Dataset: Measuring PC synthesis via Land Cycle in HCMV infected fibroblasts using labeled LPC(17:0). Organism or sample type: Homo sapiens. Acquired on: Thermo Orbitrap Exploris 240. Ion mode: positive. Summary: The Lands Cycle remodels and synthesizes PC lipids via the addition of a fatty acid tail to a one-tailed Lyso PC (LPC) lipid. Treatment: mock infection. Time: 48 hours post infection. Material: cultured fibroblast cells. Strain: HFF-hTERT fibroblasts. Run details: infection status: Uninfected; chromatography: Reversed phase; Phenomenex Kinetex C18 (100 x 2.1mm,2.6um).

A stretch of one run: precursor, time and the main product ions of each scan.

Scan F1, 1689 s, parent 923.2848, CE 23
923.284	100
386.816	9
557.561	7
363.764	7
496.433	7

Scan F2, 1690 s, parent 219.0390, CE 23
219.038	100
205.884	21
89.097	19
174.819	18

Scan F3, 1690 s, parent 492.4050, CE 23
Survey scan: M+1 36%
211.172	100
233.980	97
63.892	91
272.987	81

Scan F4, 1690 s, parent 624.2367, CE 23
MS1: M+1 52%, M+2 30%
202.066	100
237.175	65
427.923	57
272.019	56
618.321	56
594.874	55
400.287	51
437.504	51
405.262	50

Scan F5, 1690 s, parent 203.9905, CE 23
203.991	100
152.989	11
88.978	11
52.974	10
93.014	10
47.043	10

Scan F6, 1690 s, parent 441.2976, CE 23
441.298	100
82.047	37
158.129	35
54.042	35
67.899	35
111.871	32
239.776	32

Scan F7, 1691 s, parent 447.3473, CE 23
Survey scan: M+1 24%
429.145	100
130.055	90
220.797	88
204.838	84

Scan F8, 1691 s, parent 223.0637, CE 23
223.063	100
113.969	19
111.887	19
178.004	17

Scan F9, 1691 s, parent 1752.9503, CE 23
882.691	100
414.542	97
551.077	94
941.851	93
247.963	93
981.888	90
237.716	88
974.066	88
402.445	84
877.914	82
156.894	82
218.754	79
701.431	77

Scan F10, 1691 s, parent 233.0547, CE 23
233.054	100
88.978	26
79.048	17
77.913	16

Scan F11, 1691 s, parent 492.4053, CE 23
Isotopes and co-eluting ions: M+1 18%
61.902	100
155.979	88
220.786	84
149.136	84
462.949	82
85.105	80

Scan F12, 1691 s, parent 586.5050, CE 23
142.136	100
79.948	94
304.075	93
133.071	87

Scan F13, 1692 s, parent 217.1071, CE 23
217.108	100
81.898	21
82.950	21
174.858	20
155.070	20

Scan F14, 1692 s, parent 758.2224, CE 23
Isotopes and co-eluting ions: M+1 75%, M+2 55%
299.062	100
429.089	66
503.107	53
355.070	37
359.029	34
415.036	34
281.051	30
239.096	23
221.085	13
149.045	11
341.019	11
295.104	10
758.221	9
225.043	9

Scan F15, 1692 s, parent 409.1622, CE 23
409.163	100
202.087	27
220.152	26
233.868	25
61.918	23

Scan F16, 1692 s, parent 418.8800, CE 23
202.066	100
386.246	56
61.063	53
106.999	52
65.978	50

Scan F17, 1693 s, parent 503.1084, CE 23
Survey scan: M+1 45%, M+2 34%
299.061	100
415.036	99
281.051	56
344.975	32
167.055	31
242.801	29
266.120	28
149.046	28
393.908	26
416.450	26
188.201	26
172.149	25

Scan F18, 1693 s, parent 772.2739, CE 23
202.089	100
299.063	72
88.978	67
132.845	61
552.384	59
101.112	59
493.995	55
315.922	55
571.270	54
344.972	54
438.163	52
203.884	52
515.612	51
356.960	47

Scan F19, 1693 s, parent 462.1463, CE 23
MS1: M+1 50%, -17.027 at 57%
173.097	100
416.282	91
55.932	91
456.422	90
406.488	88
168.087	87
50.002	81

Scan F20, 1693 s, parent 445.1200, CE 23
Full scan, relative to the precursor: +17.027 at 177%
359.027	100
197.224	81
313.094	77
171.862	74
351.316	72
81.004	65
121.038	64
120.854	62
63.921	60

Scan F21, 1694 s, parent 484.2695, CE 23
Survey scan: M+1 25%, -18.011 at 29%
484.274	100
204.874	90
275.066	88
156.876	76
52.947	73
350.932	72
229.856	68

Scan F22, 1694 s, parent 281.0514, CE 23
281.051	100
183.012	43
152.859	37
76.074	37
260.990	35

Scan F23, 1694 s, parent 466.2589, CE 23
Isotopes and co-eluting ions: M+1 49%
202.066	100
151.178	64
70.086	56
178.932	55
183.873	55
375.247	51

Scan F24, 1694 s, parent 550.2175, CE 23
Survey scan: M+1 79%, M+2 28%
116.215	100
189.400	94
331.576	90
180.780	88
126.814	86
72.385	86
297.207	85
83.123	79
73.263	78
61.737	77
71.439	76
77.833	75

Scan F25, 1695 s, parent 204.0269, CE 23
204.027	100
159.106	18
122.051	17
88.978	15
53.075	14
125.010	13
69.013	13
184.794	12

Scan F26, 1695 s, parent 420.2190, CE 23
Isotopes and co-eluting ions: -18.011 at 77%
135.320	100
170.667	97
86.990	94
231.224	94
65.410	92
92.837	88
82.581	87
63.528	86
100.151	85
108.409	85
64.193	82

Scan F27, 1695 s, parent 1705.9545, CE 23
718.043	100
917.705	99
254.275	98
319.648	94
667.370	90
170.073	90
1415.607	87

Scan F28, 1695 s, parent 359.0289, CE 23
237.457	100
175.235	95
159.743	90
137.294	90
127.831	87
321.977	87
73.439	84

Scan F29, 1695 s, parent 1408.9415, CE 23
896.108	100
453.686	88
1053.784	84
234.982	81
210.938	79
362.100	79
149.155	76

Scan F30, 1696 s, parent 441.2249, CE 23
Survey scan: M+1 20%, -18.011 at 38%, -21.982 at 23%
441.225	100
330.714	5
317.314	5
120.132	4
111.096	4
54.961	4

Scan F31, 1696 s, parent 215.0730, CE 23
215.073	100
202.066	41
186.922	36
204.933	33

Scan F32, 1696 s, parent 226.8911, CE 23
56.277	100
81.893	95
173.588	95
53.862	94
165.080	94
59.189	87
181.935	86
65.407	85
181.422	84
170.656	80

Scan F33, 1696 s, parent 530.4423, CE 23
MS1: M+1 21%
60.977	100
267.832	94
349.040	85
162.864	82
284.712	76

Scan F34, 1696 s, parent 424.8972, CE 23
357.695	100
410.877	98
285.010	85
96.079	79

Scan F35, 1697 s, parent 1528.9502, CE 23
202.089	100
329.980	55
250.270	51
226.287	50
211.142	47

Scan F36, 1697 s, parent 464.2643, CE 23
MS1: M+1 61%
53.790	100
93.465	93
61.543	90
167.875	83

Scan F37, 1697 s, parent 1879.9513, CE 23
862.192	100
1759.210	96
166.870	92
283.432	91
171.043	84
431.471	83
577.267	82
151.403	77
151.512	73

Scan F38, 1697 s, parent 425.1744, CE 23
425.176	100
354.268	36
108.857	36
221.917	35
105.921	31
303.258	27
406.312	27

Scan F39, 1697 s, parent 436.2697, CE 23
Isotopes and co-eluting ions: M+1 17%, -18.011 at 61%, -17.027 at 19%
82.918	100
225.837	98
161.934	91
149.841	91
103.888	85

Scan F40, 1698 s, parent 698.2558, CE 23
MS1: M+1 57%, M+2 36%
369.122	100
221.085	75
239.094	68
295.104	58
409.890	47
132.067	45
225.044	40

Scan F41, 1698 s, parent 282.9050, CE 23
57.945	100
131.163	91
261.974	82

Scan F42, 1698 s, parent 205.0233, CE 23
205.023	100
88.978	20
83.943	10
136.008	9

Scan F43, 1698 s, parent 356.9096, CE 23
287.007	100
211.131	99
322.692	99
85.925	87
305.007	79
54.072	74
277.230	70
204.853	70
57.918	69
86.110	69

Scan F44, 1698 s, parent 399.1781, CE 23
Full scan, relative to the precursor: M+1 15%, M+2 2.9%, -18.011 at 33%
399.178	100
62.065	2
150.016	2
67.099	2
319.107	2
79.067	2

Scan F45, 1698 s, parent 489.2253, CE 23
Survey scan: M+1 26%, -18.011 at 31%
489.225	100
418.993	13
221.229	12
240.199	10
154.991	10
85.890	9
154.889	9
80.939	9

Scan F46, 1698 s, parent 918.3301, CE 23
325.114	100
418.822	76
262.608	74
174.690	73
343.097	67

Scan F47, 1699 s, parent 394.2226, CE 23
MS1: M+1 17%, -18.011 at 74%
64.985	100
88.041	82
100.058	82
288.326	79

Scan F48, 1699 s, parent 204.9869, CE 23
204.987	100
88.978	24
190.782	12
163.195	12
136.168	11

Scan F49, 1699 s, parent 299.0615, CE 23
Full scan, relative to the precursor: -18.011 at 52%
289.155	100
228.174	98
181.149	93
56.084	83
135.022	82

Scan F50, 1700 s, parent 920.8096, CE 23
227.019	100
247.905	99
187.948	88
413.890	80

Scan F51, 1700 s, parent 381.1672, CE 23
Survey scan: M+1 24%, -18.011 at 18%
381.167	100
148.606	8
166.241	8
57.483	7
118.511	7
371.127	7
80.628	6
136.810	6
52.594	6

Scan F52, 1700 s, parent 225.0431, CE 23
225.042	100
51.979	30
145.137	30
184.123	29

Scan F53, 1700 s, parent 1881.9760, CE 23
1104.694	100
1582.683	97
836.312	90
1723.125	85
483.614	79
1785.579	79
1351.457	77
1360.903	77
1825.233	77
168.306	76
959.516	74
1170.316	73
174.689	72
869.209	70

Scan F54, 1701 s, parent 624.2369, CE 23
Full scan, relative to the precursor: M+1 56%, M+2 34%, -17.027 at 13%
126.840	100
429.377	96
511.385	86
356.989	86
147.047	84
324.822	82

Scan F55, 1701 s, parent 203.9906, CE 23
203.991	100
159.156	20
60.009	20
173.113	19
88.978	18
140.974	17

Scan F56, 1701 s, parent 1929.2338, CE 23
1868.482	100
180.616	76
607.168	73
543.746	72
153.519	71
221.840	70
194.637	68
311.030	66

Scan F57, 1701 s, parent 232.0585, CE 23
232.058	100
114.462	15
163.405	15
123.795	15
200.295	14
61.503	14
63.945	13
173.427	13
76.713	13
172.605	13
219.742	13
126.027	12
57.607	12

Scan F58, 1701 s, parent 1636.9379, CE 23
1124.344	100
680.079	98
1295.259	91
190.488	90
351.832	90
308.516	90
227.114	89
1629.284	88
250.794	87
200.423	86
192.127	85
578.820	82
699.747	81
167.959	81

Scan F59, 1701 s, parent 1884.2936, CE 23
202.089	100
580.156	80
297.160	65
160.008	64
163.630	61
172.350	59
636.106	59
274.644	58
221.467	58
334.543	56

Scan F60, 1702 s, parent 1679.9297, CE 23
1576.615	100
219.648	96
234.749	89
191.422	87
841.529	84
